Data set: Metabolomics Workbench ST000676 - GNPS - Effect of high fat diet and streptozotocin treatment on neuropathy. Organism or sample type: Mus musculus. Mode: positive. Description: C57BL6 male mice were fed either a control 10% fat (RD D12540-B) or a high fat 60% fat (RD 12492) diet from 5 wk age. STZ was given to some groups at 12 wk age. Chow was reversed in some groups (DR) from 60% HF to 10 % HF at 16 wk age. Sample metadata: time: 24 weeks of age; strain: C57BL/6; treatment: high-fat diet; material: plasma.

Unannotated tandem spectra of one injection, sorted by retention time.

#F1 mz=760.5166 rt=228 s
148.0043 ... 3, 184.0735 ... 2, 219.1728 ... 1, 370.3123 ... 1,
395.2564 ... 1, 482.3661 ... 1, 484.2495 ... 2, 484.2947 ... 1,
502.2574 ... 12, 520.2744 ... 12, 631.3260 ... 1, 687.3945 ... 1,
742.4874 ... 1, 742.5164 ... 2, 742.5394 ... 1, 760.5187 ... 100

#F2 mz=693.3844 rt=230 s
59.0635 ... 3, 301.1439 ... 31, 302.1458 ... 32, 303.1459 ... 16,
413.2670 ... 53, 414.2704 ... 100, 415.2733 ... 89, 632.1605 ... 2,
633.1771 ... 18

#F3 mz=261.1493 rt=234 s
98.9755 ... 100, 99.9744 ... 3, 99.9786 ... 25, 141.0039 ... 11,
159.0006 ... 24, 159.9995 ... 22, 160.0180 ... 8, 160.0305 ... 8,
182.9722 ... 9, 201.0552 ... 27, 220.0234 ... 9, 220.0621 ... 5,
244.1256 ... 5, 244.1863 ... 25

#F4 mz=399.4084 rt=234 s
59.0622 ... 100, 88.1129 ... 4, 111.0451 ... 3, 129.0524 ... 3,
156.0375 ... 3, 257.0191 ... 5, 296.2866 ... 4, 299.1615 ... 7,
317.0905 ... 4, 317.1183 ... 13, 338.9617 ... 6, 341.3402 ... 5,
341.3578 ... 23, 341.3721 ... 4, 381.3131 ... 24, 382.3408 ... 7

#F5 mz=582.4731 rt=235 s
88.1124 ... 30, 184.0745 ... 1, 302.1520 ... 13, 304.1396 ... 4,
385.2856 ... 4, 477.3479 ... 1, 477.3772 ... 2, 524.3556 ... 5,
537.3697 ... 19, 565.4064 ... 3, 582.4816 ... 100

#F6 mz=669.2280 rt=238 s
59.0626 ... 14, 279.0974 ... 7, 279.1214 ... 2, 279.1472 ... 2,
413.2651 ... 5, 413.2823 ... 4, 414.2694 ... 2, 500.9589 ... 2,
535.1696 ... 2, 609.2458 ... 3, 609.4015 ... 2, 616.1755 ... 36,
633.1893 ... 3, 651.4857 ... 2, 652.1573 ... 2, 652.3217 ... 3,
652.3577 ... 6, 669.2211 ... 100

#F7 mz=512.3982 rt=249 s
155.0681 ... 7, 167.0694 ... 4, 323.2400 ... 3, 351.2466 ... 3,
399.3242 ... 5, 407.3495 ... 3, 417.3392 ... 13, 430.2433 ... 5,
435.3446 ... 17, 445.3693 ... 3, 452.3704 ... 5, 459.3399 ... 4,
471.0486 ... 3, 477.3567 ... 8, 477.3829 ... 7, 495.3662 ... 22,
495.4008 ... 5, 512.3963 ... 100

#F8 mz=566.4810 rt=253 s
88.1121 ... 28, 313.2949 ... 1, 369.3523 ... 62, 479.3758 ... 6,
507.2536 ... 2, 566.4759 ... 100

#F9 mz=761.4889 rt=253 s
179.1049 ... 3, 184.0722 ... 4, 185.0741 ... 1, 195.1145 ... 1,
219.1745 ... 50, 371.3195 ... 1, 568.5284 ... 1, 614.1657 ... 2,
614.1787 ... 2, 616.1851 ... 4, 688.3745 ... 2, 701.3957 ... 7,
743.5402 ... 6, 744.4615 ... 15, 744.5410 ... 2, 744.5948 ... 1,
761.4880 ... 100

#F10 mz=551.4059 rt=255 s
59.0623 ... 19, 88.1115 ... 5, 161.1029 ... 4, 165.0799 ... 1,
204.9831 ... 2, 273.2299 ... 1, 318.1111 ... 1, 393.2966 ... 2,
413.2385 ... 2, 417.3256 ... 5, 491.2486 ... 6, 491.2720 ... 5,
510.2474 ... 4, 533.4310 ... 3, 533.4734 ... 1, 534.2691 ... 3,
534.4469 ... 1, 551.4019 ... 100

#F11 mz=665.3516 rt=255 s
119.0873 ... 16, 133.0645 ... 17, 235.1483 ... 7, 237.1609 ... 24,
279.1276 ... 8, 307.1217 ... 8, 369.2210 ... 5, 411.1602 ... 3,
411.1779 ... 5, 413.1959 ... 5, 429.1883 ... 6, 429.2078 ... 3,
441.1902 ... 8, 531.2747 ... 9, 545.2430 ... 6, 607.4509 ... 6,
607.4779 ... 3, 665.3563 ... 100

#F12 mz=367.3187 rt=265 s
88.1125 ... 100, 89.1155 ... 33, 280.0972 ... 2, 322.3121 ... 6,
367.3196 ... 46

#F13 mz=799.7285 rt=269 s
149.0226 ... 6, 167.0322 ... 2, 184.0735 ... 17, 185.0769 ... 3,
279.1601 ... 2, 391.2855 ... 28, 392.2892 ... 28, 409.4527 ... 87,
781.5599 ... 100, 799.7277 ... 5

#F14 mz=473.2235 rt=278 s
117.0093 ... 2, 147.0202 ... 16, 147.1166 ... 4, 159.0200 ... 2,
165.0311 ... 7, 210.9917 ... 5, 229.0028 ... 7, 305.0350 ... 8,
361.0981 ... 18, 361.1948 ... 2, 417.1606 ... 100, 473.2236 ... 46

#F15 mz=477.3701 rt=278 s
159.0793 ... 2, 193.0409 ... 2, 205.0405 ... 2, 213.1637 ... 4,
215.1423 ... 11, 223.0515 ... 16, 243.1729 ... 4, 271.2057 ... 20,
279.1151 ... 28, 305.0351 ... 16, 335.1783 ... 57, 361.0977 ... 42,
417.1606 ... 100, 477.3646 ... 3

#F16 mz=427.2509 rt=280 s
59.0630 ... 1, 59.0702 ... 1, 88.1121 ... 4, 149.0209 ... 1,
164.9848 ... 12, 165.0823 ... 1, 179.0004 ... 14, 191.1057 ... 1,
194.9978 ... 5, 247.0647 ... 11, 261.0768 ... 4, 326.3352 ... 1,
329.1416 ... 1, 344.8853 ... 1, 383.1931 ... 2, 409.3890 ... 1,
410.4139 ... 2, 427.2544 ... 100

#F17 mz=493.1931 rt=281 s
102.1276 ... 18, 103.0844 ... 3, 103.1297 ... 4, 141.0677 ... 2,
159.0798 ... 4, 205.0403 ... 3, 223.0516 ... 20, 225.0633 ... 2,
241.0618 ... 5, 271.2124 ... 2, 279.1089 ... 4, 287.0167 ... 2,
305.0305 ... 2, 335.1735 ... 5, 433.1641 ... 3, 437.1234 ... 3,
476.3308 ... 3, 493.1891 ... 100

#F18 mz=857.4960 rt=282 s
184.0726 ... 17, 219.1771 ... 8, 237.1241 ... 4, 275.0821 ... 10,
318.0862 ... 5, 467.2440 ... 4, 579.2468 ... 4, 579.2756 ... 9,
643.2932 ... 17, 664.4973 ... 5, 797.4384 ... 100, 797.5358 ... 5,
797.5880 ... 5, 799.5802 ... 3, 821.5802 ... 3, 839.5311 ... 6,
839.5787 ... 3, 839.6162 ... 4

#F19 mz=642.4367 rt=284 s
456.1338 ... 2, 457.1364 ... 2, 511.1956 ... 3, 512.1970 ... 9,
513.2015 ... 10, 568.2606 ... 5, 569.2578 ... 11, 624.3214 ... 5,
625.3245 ... 100, 625.4138 ... 4

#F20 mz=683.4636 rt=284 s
336.1802 ... 3, 454.1286 ... 2, 455.1335 ... 2, 509.1907 ... 2,
510.1901 ... 8, 511.1930 ... 15, 566.2537 ... 5, 567.2563 ... 13,
621.3146 ... 4, 622.3157 ... 20, 623.3187 ... 100, 643.2941 ... 2

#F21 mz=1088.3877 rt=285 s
451.3792 ... 9, 467.2372 ... 9, 467.2634 ... 11, 467.3872 ... 7,
468.2386 ... 11, 468.2602 ... 5, 616.1788 ... 100, 621.3179 ... 19,
643.2791 ... 7, 643.3023 ... 11, 643.3453 ... 5, 644.2712 ... 5,
644.3027 ... 37, 659.2820 ... 4, 1026.2943 ... 4, 1026.3079 ... 7,
1026.4323 ... 7, 1088.3887 ... 55

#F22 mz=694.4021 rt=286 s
74.0976 ... 10, 509.1957 ... 1, 579.5365 ... 30, 621.3165 ... 5,
694.4032 ... 100

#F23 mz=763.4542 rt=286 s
142.1314 ... 2, 143.1172 ... 21, 143.1533 ... 100, 184.0725 ... 3,
337.2751 ... 3, 616.1794 ... 8, 621.3145 ... 12, 622.5002 ... 4,
643.2823 ... 6, 643.3027 ... 7, 703.3021 ... 82, 719.3279 ... 3,
720.2667 ... 5, 721.2958 ... 5, 721.3285 ... 7, 722.2444 ... 4,
722.2734 ... 5, 746.5101 ... 4

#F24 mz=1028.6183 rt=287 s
391.2847 ... 2, 509.1863 ... 3, 565.2507 ... 6, 621.3154 ... 100,
638.3406 ... 39, 1028.6218 ... 17

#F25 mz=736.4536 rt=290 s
115.0866 ... 2, 116.1060 ... 1, 116.1427 ... 32, 184.0736 ... 1,
509.1888 ... 1, 621.3118 ... 6, 622.3113 ... 4, 623.3214 ... 11,
695.2453 ... 1, 719.5593 ... 1, 736.4455 ... 100

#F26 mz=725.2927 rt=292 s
622.3145 ... 2, 643.2960 ... 100, 684.2382 ... 11, 725.2968 ... 53

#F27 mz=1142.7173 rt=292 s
487.3808 ... 14, 565.2397 ... 2, 621.3118 ... 100, 638.3361 ... 46,
679.3646 ... 2, 680.3655 ... 3, 1107.6736 ... 2, 1107.7085 ... 3,
1125.6974 ... 18, 1142.7239 ... 24

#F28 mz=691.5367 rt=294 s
184.0731 ... 24, 301.1418 ... 31, 413.2688 ... 100, 691.5424 ... 75

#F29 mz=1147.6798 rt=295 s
509.3888 ... 1, 517.3488 ... 2, 518.3593 ... 2, 527.3727 ... 27,
643.2933 ... 43, 1147.6827 ... 100

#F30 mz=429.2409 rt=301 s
59.0623 ... 2, 88.1104 ... 5, 89.1161 ... 1, 102.1289 ... 2,
137.0987 ... 1, 165.0906 ... 10, 177.0914 ... 1, 205.1224 ... 2,
322.9481 ... 1, 346.9804 ... 2, 368.9401 ... 3, 369.2356 ... 3,
383.3283 ... 5, 383.3514 ... 1, 411.3664 ... 3, 429.2428 ... 100
